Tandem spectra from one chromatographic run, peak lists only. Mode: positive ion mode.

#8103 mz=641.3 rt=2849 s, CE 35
625.4|2304
497.3|6957
496.3|9999
495.3|2820
479.3|2998
478.3|5078
276.1|6581
275.1|6220
205.1|2907
204.1|5795

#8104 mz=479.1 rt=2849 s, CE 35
461.2|335
317.1|9999
277.1|315
276.2|970
275.1|779
205.0|297
204.0|692
202.8|416

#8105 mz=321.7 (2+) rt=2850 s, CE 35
496.4|1503
495.3|9999
147.9|337
146.9|8427

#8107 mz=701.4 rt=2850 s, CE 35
684.4|1752
683.4|1295
555.3|4912
537.3|1317
495.3|9999
481.3|2015
477.4|8227
275.1|9535
204.1|2512
203.1|1704

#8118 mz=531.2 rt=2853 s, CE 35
369.1|9999
351.0|2724
291.2|219
207.0|6601
175.0|1028

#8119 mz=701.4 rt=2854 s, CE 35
684.5|1944
555.4|4274
537.3|1021
498.3|1216
495.3|9115
481.2|1474
477.3|7695
275.2|9999
204.1|2181
203.0|1503

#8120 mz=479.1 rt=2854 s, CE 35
317.1|9999
276.2|421
275.2|773
204.1|673
203.3|400

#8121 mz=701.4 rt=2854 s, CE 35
684.4|2068
555.3|3508
496.3|2595
495.3|9550
478.4|2119
477.3|7646
276.2|1680
275.1|9999
204.1|2844
203.1|1678

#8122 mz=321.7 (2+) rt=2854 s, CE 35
496.3|1385
495.3|9999
147.9|371
146.9|8051

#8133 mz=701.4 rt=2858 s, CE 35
684.4|1810
683.4|1046
555.3|4011
537.3|1094
495.4|9999
481.3|1806
477.3|7529
275.2|9691
204.1|2389
203.1|1575

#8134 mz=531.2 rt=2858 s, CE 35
369.0|9999
351.0|3452
291.1|372
207.0|7397
174.9|824

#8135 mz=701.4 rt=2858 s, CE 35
684.4|1583
555.3|3986
496.3|2531
495.3|8461
478.4|2235
477.3|7245
276.2|1554
275.1|9999
204.1|2345
203.1|1548

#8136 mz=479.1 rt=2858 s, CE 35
461.1|596
317.0|9999
275.1|388

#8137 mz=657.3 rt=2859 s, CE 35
640.3|2419
511.3|9999
495.4|5571
493.4|5424
437.2|1219
291.1|3747
275.2|6220
220.1|1813
219.1|1189
204.1|2761

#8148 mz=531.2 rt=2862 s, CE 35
369.0|9999
351.1|3769
291.2|203
207.0|6865
175.0|666

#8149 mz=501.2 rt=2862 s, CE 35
339.0|9999
321.0|2715
176.9|9311
145.0|508

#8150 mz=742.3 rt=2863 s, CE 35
724.4|6908
723.3|6088
722.5|1658
657.3|2012
611.5|2060
579.4|1244
531.1|9999
501.1|7377
369.2|4018
339.1|4453

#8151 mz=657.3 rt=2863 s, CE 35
640.4|2052
511.3|9999
495.3|4821
493.4|5302
437.2|1249
291.1|3252
275.2|5200
220.0|1565
219.1|1089
204.1|2337

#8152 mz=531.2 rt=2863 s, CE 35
370.1|9999
369.2|5493
352.1|3183
351.1|1539
208.0|5610
207.0|6303
175.0|925

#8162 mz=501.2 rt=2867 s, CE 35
339.1|9999
321.0|2680
176.9|9184
145.0|445

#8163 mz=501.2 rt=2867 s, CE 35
340.1|9999
339.0|5395
322.1|3203
321.1|1274
178.0|6083
177.0|7563
146.0|261
145.0|586

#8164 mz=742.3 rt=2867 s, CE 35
724.4|1218
723.3|974
708.3|894
580.4|1135
579.5|1163
531.0|2863
501.1|9999
369.3|861
339.1|2854
301.3|925

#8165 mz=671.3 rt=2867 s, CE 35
654.3|2649
525.3|8017
507.4|4289
495.4|7109
477.3|6088
451.3|1810
305.3|2262
275.2|9999
204.0|3996
203.1|2086

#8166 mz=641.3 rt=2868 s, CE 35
624.4|1515
623.4|967
521.3|257
495.3|9999
477.3|5507
438.2|650
421.2|1357
275.1|7880
204.0|3857
203.0|1592

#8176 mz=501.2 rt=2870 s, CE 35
339.0|9999
321.0|2654
176.9|8617
144.9|445

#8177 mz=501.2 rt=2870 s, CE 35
340.1|9999
339.0|4419
322.0|2223
321.0|1173
177.9|5400
176.9|7016
144.9|467

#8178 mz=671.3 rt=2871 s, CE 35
654.3|2044
525.3|7909
507.3|2981
495.3|8305
477.4|6293
451.3|1976
305.2|1833
275.1|9999
204.0|3601
203.0|2041

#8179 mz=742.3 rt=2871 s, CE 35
725.0|766
724.4|866
723.1|2272
709.8|726
705.0|1387
579.5|1451
531.0|1902
501.0|9999
339.0|4541
321.3|785

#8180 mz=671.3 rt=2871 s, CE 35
654.4|2174
526.3|2093
525.3|6699
507.4|3003
496.3|1933
495.3|6972
477.3|5947
275.1|9999
204.0|4001
203.0|2335

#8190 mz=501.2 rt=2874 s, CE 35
340.1|9999
339.0|3891
322.1|2373
321.1|937
178.0|5185
177.0|6806
145.9|240
144.9|379

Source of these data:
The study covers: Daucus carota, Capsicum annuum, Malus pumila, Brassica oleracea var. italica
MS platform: LTQ-FT (Thermo Fisher Scientific)
Sample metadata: tissue: stalk and floret; organism: Brassica oleracea var. italica; isolate: KDRI2022_SE62_KP002
Data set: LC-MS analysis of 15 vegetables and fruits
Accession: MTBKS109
